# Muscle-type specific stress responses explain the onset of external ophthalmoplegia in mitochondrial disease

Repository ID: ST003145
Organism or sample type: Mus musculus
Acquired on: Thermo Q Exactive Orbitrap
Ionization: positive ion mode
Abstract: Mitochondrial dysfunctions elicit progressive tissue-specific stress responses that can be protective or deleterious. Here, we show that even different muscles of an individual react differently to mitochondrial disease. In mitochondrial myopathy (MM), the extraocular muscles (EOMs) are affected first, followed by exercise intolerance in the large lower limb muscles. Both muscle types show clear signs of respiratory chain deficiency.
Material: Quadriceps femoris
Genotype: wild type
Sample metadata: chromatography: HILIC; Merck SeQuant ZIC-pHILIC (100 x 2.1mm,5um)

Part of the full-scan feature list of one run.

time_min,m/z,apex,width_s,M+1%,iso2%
14.49,112.087,6.9e5,8,-,-
14.51,203.007,7.8e5,33,11,13
14.51,244.141,3.3e5,13,-,-
14.51,218.984,2.7e5,32,-,-
14.51,300.646,2.1e5,47,25,-
14.53,104.071,1.9e6,31,-,-
14.53,123.040,9.2e5,76,13,-
14.53,246.156,4.6e5,16,10,-
14.57,112.087,1.4e6,5,-,-
14.65,193.132,1.9e6,18,-,-
14.71,114.066,2.7e6,8,-,-
14.71,132.077,1.0e6,11,-,-
14.71,90.055,6.4e5,10,-,-
14.77,193.634,3.7e5,12,-,-
14.81,83.060,1.7e6,26,-,-
14.83,59.061,1.4e6,21,-,-
14.83,132.077,1.0e6,57,-,-
14.83,164.128,2.7e5,20,8,-
14.87,212.084,1.6e5,60,-,-
14.89,123.594,1.5e6,14,-,-
14.89,124.096,2.2e5,9,-,-
14.89,133.105,1.9e5,23,-,-
14.91,61.040,9.5e5,7,-,-
14.91,58.065,2.2e5,14,-,-
14.97,290.171,2.4e5,15,16,-
14.97,212.105,1.5e5,11,-,-
14.99,59.061,1.6e6,5,-,-
14.99,247.178,6.1e5,15,-,-
14.99,229.155,3.9e5,18,16,-
14.99,58.065,2.8e5,13,-,-
15.01,83.060,2.2e6,13,-,-
15.01,61.040,1.2e6,8,-,-
15.01,123.055,1.2e6,62,-,-
15.01,90.055,8.5e5,24,5,-
15.01,95.060,5.5e5,20,6,-
15.01,72.081,4.8e5,107,-,-
15.01,139.123,4.4e5,46,-,-
15.01,116.071,4.4e5,66,-,-
15.01,136.022,4.0e5,42,-,-
15.01,102.091,3.5e5,43,-,-
15.01,147.107,2.9e5,9,-,-
15.01,90.091,2.6e5,11,-,-
15.01,60.045,2.4e5,77,-,-
15.01,457.269,1.4e5,13,-,-
15.01,194.139,1.4e5,19,-,-
15.01,413.164,1.3e5,17,-,-
15.03,84.081,2.1e6,13,6,-
15.03,129.102,9.3e5,13,-,-
15.03,128.071,2.0e5,22,-,-
15.03,149.117,1.7e5,14,-,-
15.03,147.121,1.3e5,17,-,-
15.05,147.108,3.5e5,9,-,-
15.07,358.200,1.7e6,12,13,6
15.07,293.218,1.3e6,11,13,-
15.07,56.050,2.1e5,18,-,-
15.09,84.081,2.4e6,8,-,-
15.09,83.060,2.1e6,7,-,-
15.09,203.223,6.6e5,14,18,-
15.09,137.046,5.2e5,69,9,-
15.09,60.056,3.7e5,24,-,-
15.09,169.095,3.7e5,20,-,-
15.09,148.110,3.6e5,13,-,-
15.09,315.188,2.9e5,12,-,-
15.09,195.088,2.7e5,43,-,-
15.09,210.109,1.6e5,19,-,-
15.09,213.094,1.4e5,39,-,-
15.11,300.689,1.7e6,13,32,-
15.11,252.163,3.7e5,11,24,-
15.13,212.087,1.5e5,15,-,-
15.14,267.059,2.4e5,26,-,-
15.18,95.060,3.7e5,31,-,-
15.26,104.071,1.6e6,10,-,-
15.26,90.055,6.2e5,12,-,-
15.38,104.071,1.9e6,20,-,-
15.38,90.055,7.5e5,18,-,-
15.38,136.022,4.0e5,33,-,-
15.38,76.076,2.4e5,24,-,-
15.50,59.061,1.5e6,6,-,-
15.50,61.040,1.4e6,39,-,-
15.52,70.065,2.3e5,10,-,-
15.56,198.185,1.5e5,151,-,-
15.56,60.056,1.4e5,9,-,-
15.58,83.060,1.9e6,26,-,-
15.58,123.040,1.2e6,199,-,-
15.58,175.126,4.6e5,14,-,-
15.58,88.076,4.4e5,39,-,-
15.58,82.053,4.0e5,98,-,-
15.58,139.123,3.8e5,32,-,-
15.58,70.065,3.7e5,4,-,-
15.62,175.108,1.9e5,15,-,-
15.64,175.111,5.5e5,8,-,-
15.64,197.101,2.2e5,18,-,-
15.66,175.180,1.6e5,14,-,-
15.66,175.056,1.4e5,14,-,-
15.68,219.109,2.1e6,15,8,-
15.68,386.207,5.8e5,13,13,4
15.68,349.231,3.0e5,11,11,-
15.70,158.093,1.8e6,13,8,-
15.70,176.116,1.1e6,17,-,-
15.70,130.098,4.7e5,17,6,-
15.70,70.065,3.9e5,12,6,-
15.70,238.115,2.4e5,17,23,-
15.70,203.223,2.1e5,11,18,-
15.70,127.098,1.8e5,9,-,-
15.74,72.081,3.5e5,27,-,-
15.88,257.153,5.8e5,134,-,-
15.96,83.060,1.2e6,6,-,-
15.96,104.071,1.2e6,6,-,-
15.98,137.046,3.6e5,19,-,-
16.04,300.984,1.9e5,84,-,-
16.06,137.046,3.8e5,19,-,-
16.08,118.086,2.7e6,7,-,-
16.08,112.087,2.2e6,8,-,-
16.08,139.123,3.2e5,14,-,-
16.10,114.066,2.6e6,14,-,-
16.10,59.061,1.5e6,32,-,-
16.10,83.060,1.3e6,12,-,-
16.10,88.076,3.9e5,45,-,-
16.10,60.045,2.2e5,203,-,-
16.16,100.112,1.4e5,247,-,-
16.24,118.086,2.7e6,14,-,-
16.24,112.087,1.9e6,14,-,-
16.24,83.060,1.5e6,10,-,-
16.24,104.071,1.4e6,20,-,-
16.24,72.081,4.4e5,50,-,-
16.24,69.045,2.7e5,94,-,-
16.26,123.055,9.9e5,49,-,-
16.26,90.055,5.7e5,45,-,-
16.28,139.123,3.9e5,35,-,-
16.34,176.962,1.7e5,38,-,-
16.36,203.007,8.7e5,127,-,-
16.38,104.071,1.2e6,16,-,-
16.60,137.046,3.6e5,7,-,-
16.66,118.086,2.5e6,18,-,-
16.66,59.061,1.4e6,22,-,-
16.66,104.071,1.4e6,10,-,-
16.66,61.040,1.1e6,78,-,-
16.68,83.060,1.3e6,18,-,-
16.72,137.071,2.0e6,17,7,-
16.72,137.046,3.5e5,19,-,-
16.72,136.022,3.3e5,19,-,-
16.78,104.071,1.4e6,12,-,-
16.78,83.060,1.1e6,7,-,-
16.90,114.066,2.3e6,6,-,-
16.90,83.060,1.0e6,5,-,-
16.92,59.061,1.2e6,19,-,-
17.08,118.086,2.5e6,14,-,-
17.08,104.071,1.3e6,10,-,-
17.08,83.060,1.2e6,10,-,-
17.20,104.071,1.4e6,13,-,-
17.20,136.022,3.8e5,28,-,-
17.20,137.046,3.5e5,32,-,-
17.26,83.060,1.1e6,11,-,-
17.26,69.045,2.4e5,66,-,-
17.40,61.040,1.2e6,35,-,-
17.46,118.086,2.3e6,10,-,-
17.51,284.197,6.6e5,274,-,-
17.51,212.106,1.6e5,30,-,-
17.61,83.060,8.8e5,7,-,-
17.69,83.060,9.6e5,5,-,-
17.69,136.022,4.0e5,36,-,-
17.77,139.123,4.7e5,69,-,-
17.77,212.085,1.8e5,99,-,-
17.77,212.087,1.7e5,16,-,-
17.77,259.957,1.6e5,72,-,-
17.77,205.004,1.5e5,25,-,-
17.77,58.065,1.3e5,79,-,-
17.81,118.086,2.7e6,17,-,-
17.81,104.071,1.4e6,19,-,-
17.81,123.055,1.0e6,55,-,-
17.81,83.060,9.2e5,13,-,-
17.81,137.046,3.6e5,168,-,-
17.93,104.071,1.2e6,6,-,-
18.01,114.066,2.6e6,13,-,-
18.01,104.071,1.3e6,5,-,-
18.01,83.060,1.0e6,10,-,-
18.01,90.055,5.3e5,89,-,-
18.11,104.071,1.2e6,13,-,-
18.17,83.060,9.5e5,13,-,-
18.29,59.061,1.5e6,24,-,-
18.29,104.071,1.2e6,7,-,-
18.49,104.071,1.4e6,11,-,-
18.51,69.045,2.4e5,30,-,-
18.55,83.060,9.3e5,22,-,-
18.55,88.076,4.4e5,138,7,-
18.55,72.081,3.7e5,123,-,-
18.57,136.022,4.2e5,42,-,-
18.61,59.061,1.4e6,22,-,-
18.61,61.040,1.3e6,62,-,-
18.67,104.071,1.5e6,23,-,-
18.73,214.090,1.7e6,60,7,-
18.73,218.984,3.4e5,29,-,-
18.73,241.155,2.9e5,144,-,-
18.73,199.990,2.4e5,60,-,-
18.73,256.166,1.9e5,62,-,-
18.73,166.046,1.7e5,30,-,-
18.73,125.038,1.7e5,392,-,-
18.73,212.104,1.6e5,21,-,-
18.73,175.990,1.5e5,163,-,-
18.75,124.041,1.4e5,14,-,-
